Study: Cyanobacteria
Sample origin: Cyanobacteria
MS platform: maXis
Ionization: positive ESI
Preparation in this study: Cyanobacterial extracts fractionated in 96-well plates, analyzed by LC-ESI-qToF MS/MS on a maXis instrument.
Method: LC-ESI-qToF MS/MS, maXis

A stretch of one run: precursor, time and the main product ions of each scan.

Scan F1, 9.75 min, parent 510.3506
510.3453 999
508.5813 538
508.4163 70
500.8795 77
493.3637 71
467.5358 78
467.3422 70
462.1557 73
453.7921 73
450.5128 88
427.2488 92
397.2265 112
330.2355 71
313.7599 99
306.8998 102
305.2496 68
284.2291 75
256.2992 71
256.2689 75
171.0090 94
152.1546 80
133.1147 70

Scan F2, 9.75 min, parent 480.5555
480.5493 999
478.3427 101
477.4235 79
462.3739 68
439.2603 64
438.1516 75
417.3204 84
413.2669 80
369.3755 70
341.2305 64
330.3029 68
295.1890 84
280.1942 68
279.1967 362
258.2766 64
242.2862 93
223.1058 80
208.9489 99
207.1035 64
166.0928 99
163.1484 75

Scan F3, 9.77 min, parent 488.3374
488.3335 999
486.3179 126
486.2420 110
485.3515 145
477.3414 126
471.8090 115
464.3224 131
443.3775 113
427.1826 115
404.2570 126
380.3242 150
377.3033 177
352.8947 115
351.7846 166
306.9065 126
290.0995 110
288.9197 118
284.9640 107
260.9889 107
243.1974 155
168.0732 113
136.0648 118

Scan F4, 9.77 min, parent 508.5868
506.9496 621
506.3751 743
505.4319 743
505.3851 851
493.4074 648
471.7874 527
461.3599 702
449.3474 594
444.1488 527
441.3351 581
439.1389 594
416.7831 554
386.1715 594
371.1598 635
350.2731 662
347.3075 999
321.2378 675
306.2584 675
232.1267 743
221.1186 554
158.9619 621
154.0479 594

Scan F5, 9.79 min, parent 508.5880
508.5834 999
506.3947 104
505.3944 181
505.3638 136
504.3682 91
501.7661 106
471.7921 97
467.3421 85
465.3396 89
460.2625 95
441.3330 199
438.3015 91
413.2773 120
407.3033 85
371.1637 144
347.2960 85
344.3474 106
329.2404 85
195.9016 87
186.8917 89
167.0739 97
78.1012 83

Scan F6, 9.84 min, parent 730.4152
730.4119 999
728.4288 329
727.5040 69
727.4626 56
726.4606 45
644.8591 44
641.3871 48
592.8156 61
576.3616 43
546.8512 42
488.3596 42
473.4446 46
460.2240 60
446.2150 44
417.2471 50
373.8636 45
335.2141 42
313.3722 44
291.1242 42
289.1617 44
266.0574 46
235.2083 46

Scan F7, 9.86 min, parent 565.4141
565.4089 999
563.4647 57
563.3305 74
562.3972 75
531.8132 68
523.3296 60
522.3292 57
498.8945 68
466.2943 84
464.3008 102
430.9190 79
403.3011 59
397.1977 73
371.2284 66
368.2172 60
365.2103 253
362.9260 131
281.2874 62
277.2636 57
226.9533 116
158.9642 190
157.1755 60

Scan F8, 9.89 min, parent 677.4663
677.4639 999
675.4774 69
675.2028 42
651.8808 48
633.7938 49
632.3969 47
613.3565 42
562.3109 45
412.2780 42
359.2718 52
353.1972 51
344.1695 44
321.1623 41
318.1311 48
278.1489 43
263.1179 41
237.1406 47
200.9514 44
193.1205 53
174.1377 51
173.8123 51
171.1466 54

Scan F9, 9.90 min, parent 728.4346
726.3119 571
726.0545 671
687.4556 571
669.5732 557
593.8310 671
592.8178 999
540.0450 614
524.8423 699
371.1735 614
359.1851 614
354.1680 799
352.8958 771
324.8315 571
323.3270 671
319.2608 728
307.9005 799
287.1952 571
263.1276 543
251.9165 685
235.1316 557
229.0836 543
113.0585 856

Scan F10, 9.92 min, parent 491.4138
489.4214 265
489.3297 754
488.8336 999
488.4391 265
488.3282 462
469.2414 292
449.4282 306
425.1211 265
415.2662 299
396.1407 265
375.3467 251
356.9154 415
291.2263 245
288.9277 245
284.7024 408
270.3084 245
255.0663 258
242.2832 374
221.0657 272
220.9325 299

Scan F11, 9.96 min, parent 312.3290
312.3271 999
294.1540 57
293.2946 84
279.1660 84
269.1141 82
243.9431 65
158.9621 74
135.0572 87
134.9785 88
115.9654 65
114.0916 58
102.0885 63
49.0400 65

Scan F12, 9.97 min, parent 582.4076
582.4017 999
580.4041 67
579.3798 67
515.7745 78
482.2665 72
413.1682 115
399.2121 67
389.3145 65
385.2106 67
384.1841 67
382.1871 140
381.1824 120
378.9096 73
301.7173 75
289.2329 67
268.1911 67
243.9386 120
231.1518 67
226.9463 75
208.1788 81
186.9952 70
149.1310 83
